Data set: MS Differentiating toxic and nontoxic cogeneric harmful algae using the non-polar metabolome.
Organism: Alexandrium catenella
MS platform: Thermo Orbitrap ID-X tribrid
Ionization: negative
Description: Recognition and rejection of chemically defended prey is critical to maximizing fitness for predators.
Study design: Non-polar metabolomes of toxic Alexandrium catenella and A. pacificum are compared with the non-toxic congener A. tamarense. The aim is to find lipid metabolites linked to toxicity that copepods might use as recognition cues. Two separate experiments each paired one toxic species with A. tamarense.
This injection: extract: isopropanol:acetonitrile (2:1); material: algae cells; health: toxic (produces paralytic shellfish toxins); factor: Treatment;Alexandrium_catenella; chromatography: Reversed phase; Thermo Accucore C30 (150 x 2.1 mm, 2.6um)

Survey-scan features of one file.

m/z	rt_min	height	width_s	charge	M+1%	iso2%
563.343	2.23	7.6e5	3	1	29	-
862.938	2.23	4.0e6	4	1	18	-
816.512	2.23	9.2e5	4	1	46	-
861.468	2.23	7.0e5	4	1	51	-
843.454	2.25	5.8e6	5	1	47	12
825.444	2.25	2.1e6	4	1	45	-
912.935	2.25	1.5e6	9	1	18	-
827.459	2.26	4.0e6	7	1	48	13
703.145	2.26	1.1e6	4	1	47	51
882.574	2.26	8.0e5	3	1	60	18
914.564	2.27	8.1e5	4	1	69	-
758.422	2.28	3.9e6	3	2	72	-
763.440	2.28	8.2e5	4	1	51	13
784.522	2.28	5.9e5	3	1	61	-
1035.554	2.29	3.0e6	6	1	57	-
845.470	2.29	1.4e6	5	1	51	14
829.475	2.29	9.7e5	7	1	53	16
1019.559	2.30	2.3e6	7	-	-	-
1722.004	2.30	7.2e5	4	1	95	-
562.396	2.31	3.7e6	4	1	31	5
1017.544	2.31	1.2e6	4	1	61	-
447.297	2.31	5.7e5	4	1	27	-
718.444	2.32	2.2e7	4	2	77	-
1437.896	2.32	4.5e6	3	1	76	30
1454.923	2.32	2.3e6	3	1	82	36
365.248	2.32	1.7e6	4	1	27	-
327.233	2.32	1.3e6	4	1	18	-
425.306	2.32	9.6e5	3	1	24	-
1020.563	2.33	1.4e6	9	-	-	-
1459.878	2.33	6.1e5	4	1	76	37
863.484	2.34	5.2e6	4	1	45	13
170.833	2.34	1.1e6	4	-	-	-
352.285	2.34	7.6e5	3	1	19	-
172.830	2.34	5.6e5	4	-	-	-
168.836	2.34	5.5e5	4	-	-	-
1037.567	2.36	5.5e6	2	1	72	24
923.589	2.37	3.2e7	3	1	57	18
913.561	2.37	7.8e6	3	1	54	24
871.485	2.37	1.7e6	6	1	58	9
940.580	2.37	1.1e6	3	1	54	-
367.264	2.38	3.8e7	3	1	28	4
853.476	2.38	6.9e5	5	1	48	-
421.275	2.38	5.5e5	4	-	-	-
349.241	2.38	5.4e5	3	-	-	-
729.366	2.39	5.2e6	3	1	33	34
677.367	2.39	5.8e5	3	1	33	22
455.302	2.39	5.7e5	3	1	42	-
667.533	2.40	5.8e7	3	1	40	8
666.536	2.40	1.4e7	3	-	-	-
953.509	2.40	4.8e6	3	1	57	17
809.506	2.40	3.2e6	3	1	43	13
942.595	2.40	2.7e6	3	1	62	20
313.239	2.40	1.8e6	3	1	16	-
365.246	2.40	1.7e6	4	1	21	36
969.505	2.40	1.7e6	4	1	53	16
724.459	2.40	1.6e6	3	1	45	11
687.393	2.40	1.2e6	4	1	44	11
457.318	2.40	1.0e6	3	1	30	-
842.491	2.40	8.1e5	3	1	57	-
429.195	2.41	5.8e6	4	1	17	3
1724.020	2.41	4.0e6	4	1	91	49
693.389	2.41	3.8e6	3	1	30	7
918.526	2.41	3.4e6	3	1	51	12
891.515	2.41	1.8e6	3	1	44	12
876.585	2.41	1.7e6	4	1	62	17
375.275	2.41	1.4e6	4	1	22	42
939.536	2.41	8.9e5	4	1	63	15
951.494	2.41	6.0e5	3	1	55	-
907.595	2.42	7.3e6	3	1	65	20
817.488	2.42	1.5e6	3	1	54	-
1012.929	2.42	1.5e6	5	1	20	-
855.491	2.42	1.5e6	7	1	55	-
873.501	2.42	1.2e6	6	1	53	16
857.506	2.42	8.9e5	3	-	-	-
714.462	2.42	7.9e5	3	1	37	-
159.975	2.42	6.6e5	6	-	-	-
685.435	2.42	6.0e5	4	1	43	-
158.975	2.43	5.6e6	6	1	4	4
897.566	2.43	1.8e6	4	1	69	36
844.543	2.43	1.7e6	3	1	54	12
944.542	2.43	9.4e5	3	1	57	21
913.561	2.44	6.2e6	3	1	55	25
1017.544	2.44	8.4e5	4	1	59	-
959.566	2.45	5.0e6	3	1	64	25
949.538	2.45	4.8e6	3	1	59	60
811.489	2.45	7.4e5	3	1	39	17
1021.572	2.45	6.7e5	3	1	64	29
858.510	2.45	5.4e5	6	1	23	-
976.556	2.45	5.4e5	3	1	90	36
1073.544	2.46	3.2e6	3	1	79	29
962.932	2.46	1.5e6	6	1	26	-
825.444	2.46	8.9e5	4	1	44	-
929.360	2.48	8.2e5	3	1	66	24
932.590	2.49	9.4e5	6	1	54	23
948.585	2.49	8.4e5	7	1	67	21
832.558	2.50	1.9e6	6	1	51	13
848.553	2.50	1.6e6	6	1	46	14
1062.926	2.50	8.9e5	8	1	23	-
765.435	2.51	2.1e6	4	1	43	11
912.561	2.52	5.4e5	3	-	-	-
808.501	2.54	2.6e6	3	1	54	16
841.532	2.54	1.1e6	3	1	49	15
772.454	2.54	5.6e5	4	1	46	12
876.585	2.55	6.5e5	5	1	58	14
695.404	2.57	1.4e6	4	1	38	8
499.365	2.57	6.6e5	4	1	28	-
606.440	2.58	2.7e6	3	1	33	6
783.436	2.58	2.5e6	3	1	38	12
977.528	2.58	1.4e6	3	1	18	-
1087.495	2.58	1.3e6	3	1	83	-
973.516	2.59	1.6e8	4	1	56	-
1902.036	2.59	2.5e6	3	1	112	67
1041.505	2.59	2.4e6	4	1	58	19
963.490	2.59	1.5e6	4	1	56	29
977.599	2.59	7.9e5	3	1	44	19
897.504	2.59	7.7e5	4	1	59	15
927.512	2.59	6.5e5	4	1	56	22
1856.032	2.59	6.1e5	4	1	159	93
811.522	2.60	2.3e6	4	1	40	16
733.420	2.60	8.4e5	3	1	38	9
562.414	2.60	6.3e5	6	1	35	-
837.537	2.61	1.1e6	3	1	50	14
459.363	2.61	5.4e5	4	1	23	-
385.343	2.62	2.1e6	3	1	29	-
870.523	2.62	1.2e6	3	1	51	-
1112.923	2.62	7.0e5	4	1	23	-
158.975	2.63	2.7e6	3	-	-	-
963.534	2.63	5.6e5	3	1	51	-
698.467	2.64	1.6e6	4	1	39	7
355.158	2.64	1.1e6	2	-	-	-
1089.511	2.65	6.2e5	6	1	87	30
975.531	2.66	1.9e8	4	1	55	19
965.505	2.66	1.5e6	4	1	49	25
1860.062	2.66	1.3e6	4	1	110	53
929.528	2.66	7.2e5	4	1	63	16
759.436	2.67	8.0e7	4	1	44	11
1906.068	2.67	4.0e6	4	1	124	67
1689.973	2.67	2.3e6	3	1	101	58
883.468	2.69	3.0e6	4	1	55	19
1043.520	2.71	1.2e6	7	1	61	-
588.430	2.72	1.1e7	4	1	35	6
158.975	2.72	4.8e6	3	1	3	2
922.569	2.72	8.9e5	3	1	70	15
620.456	2.72	7.6e5	5	1	47	-
159.975	2.72	5.7e5	3	-	-	-
576.430	2.73	4.8e7	3	1	34	5
723.595	2.73	1.5e7	2	1	47	11
722.599	2.73	3.6e6	2	-	-	-
457.227	2.73	2.2e6	2	1	14	-
393.278	2.73	1.5e6	2	1	21	28
732.434	2.73	1.0e6	3	1	37	10
341.269	2.73	7.3e5	2	-	-	-
683.428	2.73	6.3e5	3	1	46	-
433.333	2.73	6.3e5	2	-	-	-
885.483	2.74	1.5e6	4	1	48	17
403.307	2.74	1.5e6	3	1	25	-
799.465	2.74	9.3e5	3	1	53	14
876.585	2.74	9.0e5	8	1	53	11
801.436	2.75	4.0e6	6	1	50	29
407.296	2.75	1.1e6	4	1	30	-
1342.897	2.75	8.8e5	3	1	79	45
828.454	2.76	1.2e6	4	1	44	14
925.442	2.77	3.7e6	6	-	-	-
927.447	2.77	8.2e5	5	-	-	-
811.464	2.78	4.4e8	4	1	50	15
1001.548	2.78	2.1e7	5	1	58	20
1577.930	2.78	1.3e7	4	1	99	51
1768.015	2.78	1.6e6	3	1	112	67
765.459	2.78	1.4e6	4	1	44	13
1501.903	2.79	1.4e6	4	1	84	52
682.526	2.79	7.6e5	4	1	38	-
735.436	2.80	2.0e7	4	1	37	8
623.452	2.80	5.4e5	7	1	36	-
926.445	2.81	2.2e6	6	-	-	-
835.467	2.81	8.9e5	3	1	59	19
879.452	2.81	3.8e6	6	1	52	-
961.605	2.81	1.1e6	3	1	64	28
860.590	2.81	9.6e5	7	1	70	-
657.412	2.81	8.1e5	3	1	38	-
977.549	2.81	7.4e5	4	1	50	-
862.548	2.83	3.3e6	3	1	52	18
1356.913	2.83	2.5e6	3	1	77	-
602.445	2.83	7.1e5	4	1	41	-
1771.034	2.83	5.7e5	3	-	-	-
1181.901	2.86	1.5e6	4	-	-	-
994.540	2.86	6.3e5	4	1	52	35
803.451	2.86	5.4e5	6	-	-	-
590.446	2.87	2.9e8	5	1	37	6
1003.564	2.87	1.6e8	5	1	58	20
813.480	2.87	8.2e7	5	1	53	15
1358.928	2.87	1.1e7	4	1	84	36
1549.013	2.87	6.0e6	4	1	99	51
1772.047	2.87	2.0e6	4	1	99	63
957.559	2.87	7.3e5	4	1	52	-
1916.123	2.87	6.2e5	4	1	154	110
1962.130	2.88	2.0e6	5	1	135	84
173.435	2.88	5.4e5	6	-	-	-
1182.904	2.89	1.1e6	4	-	-	-
993.536	2.89	1.0e6	6	-	-	-
1071.552	2.89	8.8e5	8	1	67	-
